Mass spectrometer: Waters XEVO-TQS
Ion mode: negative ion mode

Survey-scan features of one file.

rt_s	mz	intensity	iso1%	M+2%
636	76.753	2.5e6	-	-
636	420.855	2.2e6	-	-
636	268.946	2.0e6	-	-
639	451.518	3.4e6	-	-
639	227.142	3.2e6	-	-
639	114.336	2.8e6	-	-
639	313.374	2.4e6	-	-
639	253.069	2.2e6	-	-
639	269.330	2.1e6	-	-
639	141.289	1.5e6	-	-
641	125.604	3.0e6	-	-
641	158.768	2.5e6	-	-
641	479.683	2.4e6	-	-
641	451.966	2.4e6	-	-
641	264.785	2.0e6	-	-
641	125.668	2.0e6	-	-
641	632.156	1.7e6	-	-
641	203.646	1.6e6	-	-
644	158.703	3.2e6	-	-
644	269.074	2.6e6	-	-
644	281.301	2.5e6	-	-
644	253.326	2.4e6	-	-
644	479.619	2.3e6	-	-
644	451.774	2.0e6	-	-
647	340.517	2.9e6	-	-
647	146.795	2.6e6	-	-
647	160.624	2.2e6	-	-
647	147.179	2.0e6	-	-
647	252.941	1.8e6	-	-
649	281.109	3.6e6	-	-
649	241.354	2.4e6	-	-
649	77.137	2.2e6	-	-
649	179.575	1.9e6	-	-
649	479.875	1.7e6	-	-
649	119.265	1.5e6	-	-
652	327.330	4.0e6	-	-
652	266.961	2.8e6	-	-
652	252.877	2.0e6	-	-
652	480.003	1.6e6	-	-
652	298.778	1.3e6	-	-
655	179.511	3.2e6	-	-
655	310.429	2.5e6	-	-
655	160.944	2.5e6	-	-
655	146.859	2.5e6	-	-
655	312.670	2.4e6	-	-
655	124.195	2.3e6	-	-
655	280.853	2.3e6	-	-
655	241.290	2.2e6	-	-
655	227.462	1.9e6	-	-
655	280.661	1.4e6	-	-
657	123.427	2.6e6	-	-
657	158.960	2.5e6	-	-
657	280.789	2.5e6	-	-
657	340.709	2.5e6	-	-
657	226.694	1.9e6	-	-
657	199.165	1.9e6	-	-
660	450.750	5.7e6	-	-
660	119.009	2.9e6	-	-
660	172.660	1.9e6	-	-
660	172.852	1.9e6	-	-
660	265.297	1.9e6	-	-
660	452.414	1.5e6	-	-
663	339.685	4.7e6	-	-
663	340.069	3.9e6	-	-
663	227.078	3.1e6	-	-
663	280.981	2.8e6	-	-
663	227.206	2.8e6	-	-
663	180.215	2.6e6	-	-
663	147.115	2.6e6	-	-
665	326.433	4.3e6	-	-
665	160.624	3.0e6	-	-
665	477.635	3.0e6	-	-
665	268.690	2.6e6	-	-
665	179.767	2.3e6	-	-
665	479.747	2.2e6	-	-
665	226.758	1.8e6	-	-
665	204.030	1.8e6	-	-
668	327.010	4.3e6	-	-
668	146.667	2.9e6	-	-
668	313.438	2.6e6	-	-
668	224.005	2.2e6	-	-
668	264.721	1.8e6	-	-
668	161.136	1.6e6	-	-
670	180.343	2.4e6	-	-
670	420.983	2.0e6	-	-
670	123.363	1.8e6	-	-
670	161.008	1.8e6	-	-
670	297.818	1.3e6	-	-
673	297.562	3.5e6	-	-
673	180.087	3.5e6	-	-
673	340.581	2.7e6	-	-
673	421.047	2.4e6	-	-
673	256.655	2.1e6	-	-
676	312.862	2.8e6	-	-
676	252.941	2.4e6	-	-
676	226.950	2.3e6	-	-
676	421.176	1.9e6	-	-
678	310.493	8.0e6	-	-
678	451.326	4.8e6	-	-
678	326.754	4.7e6	-	-
678	451.582	3.1e6	-	-
678	160.816	2.5e6	-	-
678	452.030	2.4e6	-	-
678	264.977	2.2e6	-	-
678	157.039	2.1e6	-	-
678	253.133	2.0e6	-	-
678	285.015	1.7e6	-	-
681	451.262	4.9e6	-	-
681	253.197	3.1e6	-	-
681	253.261	3.0e6	-	-
681	297.626	2.9e6	-	-
681	298.202	2.6e6	-	-
681	298.266	2.6e6	-	-
681	269.074	2.6e6	-	-
681	158.575	2.3e6	-	-
681	299.034	1.9e6	-	-
684	313.118	3.0e6	-	-
684	119.073	2.7e6	-	-
684	421.368	2.3e6	-	-
684	451.966	2.0e6	-	-
684	576.532	2.0e6	-	-
686	311.902	6.1e6	-	-
686	226.886	3.3e6	-	-
686	313.310	2.6e6	-	-
686	479.619	2.6e6	-	-
686	268.754	2.3e6	-	-
686	118.625	2.1e6	-	-
686	280.725	1.7e6	-	-
686	327.458	1.7e6	-	-
689	325.857	7.6e6	-	-
689	326.305	6.9e6	-	-
689	339.749	4.6e6	-	-
689	326.626	3.6e6	-	-
689	312.926	3.2e6	-	-
689	284.758	2.1e6	-	-
689	240.906	1.8e6	-	-
692	253.005	3.9e6	-	-
692	451.646	3.6e6	-	-
692	269.010	2.6e6	-	-
692	241.290	2.0e6	-	-
692	341.349	1.4e6	-	-
694	313.054	3.3e6	-	-
694	312.990	3.0e6	-	-
694	119.137	2.6e6	-	-
694	209.792	2.5e6	-	-
694	227.206	2.4e6	-	-
694	116.320	1.8e6	-	-
697	312.542	3.5e6	-	-
697	340.837	2.4e6	-	-
697	341.285	2.2e6	-	-
697	179.639	2.2e6	-	-
697	227.014	2.1e6	-	-
697	632.348	1.7e6	-	-
697	421.944	1.5e6	-	-
699	449.597	4.6e6	-	-
699	209.856	3.7e6	-	-
699	209.728	3.3e6	-	-
699	341.093	3.0e6	-	-
699	340.645	2.8e6	-	-
699	298.138	2.6e6	-	-
699	160.496	2.1e6	-	-
699	158.832	2.0e6	-	-
699	298.394	1.8e6	-	-
699	451.838	1.6e6	-	-
699	158.511	1.6e6	-	-
699	265.297	1.5e6	-	-
702	451.390	4.4e6	-	-
702	180.023	3.1e6	-	-
702	313.246	2.7e6	-	-
702	158.703	2.7e6	-	-
702	227.270	2.2e6	-	-
702	180.279	2.0e6	-	-
702	210.240	2.0e6	-	-
702	173.108	1.7e6	-	-
705	135.975	1.8e6	-	-
707	325.729	6.0e6	-	-
707	326.561	3.8e6	-	-
707	340.453	3.2e6	-	-
707	95.256	2.6e6	-	-
707	253.069	2.5e6	-	-
707	297.818	1.9e6	-	-
710	296.986	9.0e6	-	-
710	311.582	7.2e6	-	-
710	326.498	3.8e6	-	-
710	338.468	3.0e6	-	-
710	296.474	2.9e6	-	-
710	114.336	2.6e6	-	-
710	340.773	2.2e6	-	-
710	252.685	1.9e6	-	-
713	147.051	3.7e6	-	-
713	298.010	3.4e6	-	-
713	118.817	2.9e6	-	-
713	158.960	2.7e6	-	-
713	209.920	2.6e6	-	-
713	172.788	2.6e6	-	-
713	117.281	2.5e6	-	-
713	280.917	2.5e6	-	-
713	312.734	2.4e6	-	-
713	340.581	2.4e6	-	-
713	266.961	2.0e6	-	-
